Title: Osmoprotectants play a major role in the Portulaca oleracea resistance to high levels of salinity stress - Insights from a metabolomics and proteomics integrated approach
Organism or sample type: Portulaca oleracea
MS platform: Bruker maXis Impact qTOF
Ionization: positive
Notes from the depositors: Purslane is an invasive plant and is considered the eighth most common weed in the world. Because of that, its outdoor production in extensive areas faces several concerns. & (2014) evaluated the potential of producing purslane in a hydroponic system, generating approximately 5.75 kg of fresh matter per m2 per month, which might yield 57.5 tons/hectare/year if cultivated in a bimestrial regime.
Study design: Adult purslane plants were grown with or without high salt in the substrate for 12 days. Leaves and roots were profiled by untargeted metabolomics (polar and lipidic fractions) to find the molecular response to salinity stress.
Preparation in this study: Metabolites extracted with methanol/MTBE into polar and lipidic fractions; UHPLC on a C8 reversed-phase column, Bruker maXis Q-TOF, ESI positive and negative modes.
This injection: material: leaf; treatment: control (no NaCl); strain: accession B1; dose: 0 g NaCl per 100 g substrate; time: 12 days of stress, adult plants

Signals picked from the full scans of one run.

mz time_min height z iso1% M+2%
447.347 0.08 3.3e4 1 30 -
419.316 0.08 2.0e4 - - -
391.284 0.09 5.9e4 1 26 8
663.453 0.09 5.6e4 1 45 11
413.266 0.09 5.4e4 1 26 -
550.628 0.09 3.2e4 1 39 11
522.597 0.09 3.0e4 1 44 9
368.425 0.09 2.5e4 1 31 -
680.480 0.09 2.1e4 1 46 16
307.191 0.09 2.0e4 1 19 -
303.268 0.09 1.9e4 1 24 -
285.335 0.09 1.5e4 - - -
317.283 0.09 1.4e4 1 24 -
652.499 0.09 1.4e4 1 36 -
327.201 0.09 1.4e4 1 23 -
310.201 0.09 1.3e4 - - -
494.565 0.09 1.3e4 1 39 -
469.328 0.09 1.1e4 1 30 -
312.363 0.09 1.1e4 - - -
608.473 0.09 1.1e4 1 42 -
304.299 0.09 9.9e3 - - -
435.360 0.09 9.7e3 - - -
363.311 0.09 9.3e3 - - -
323.235 0.09 9.1e3 - - -
388.254 0.09 9.1e3 - - -
441.297 0.09 8.6e3 - - -
329.282 0.09 8.4e3 - - -
379.916 0.09 7.9e3 - - -
564.446 0.09 7.5e3 - - -
289.180 0.09 7.3e3 - - -
309.279 0.09 7.3e3 1 28 -
357.313 0.09 6.7e3 1 30 -
598.628 0.09 6.5e3 1 56 -
344.228 0.09 6.5e3 - - -
340.393 0.09 6.1e3 - - -
650.483 0.09 5.8e3 - - -
371.227 0.09 5.4e3 - - -
299.237 0.09 5.3e3 - - -
606.457 0.09 5.2e3 - - -
458.347 0.09 5.1e3 - - -
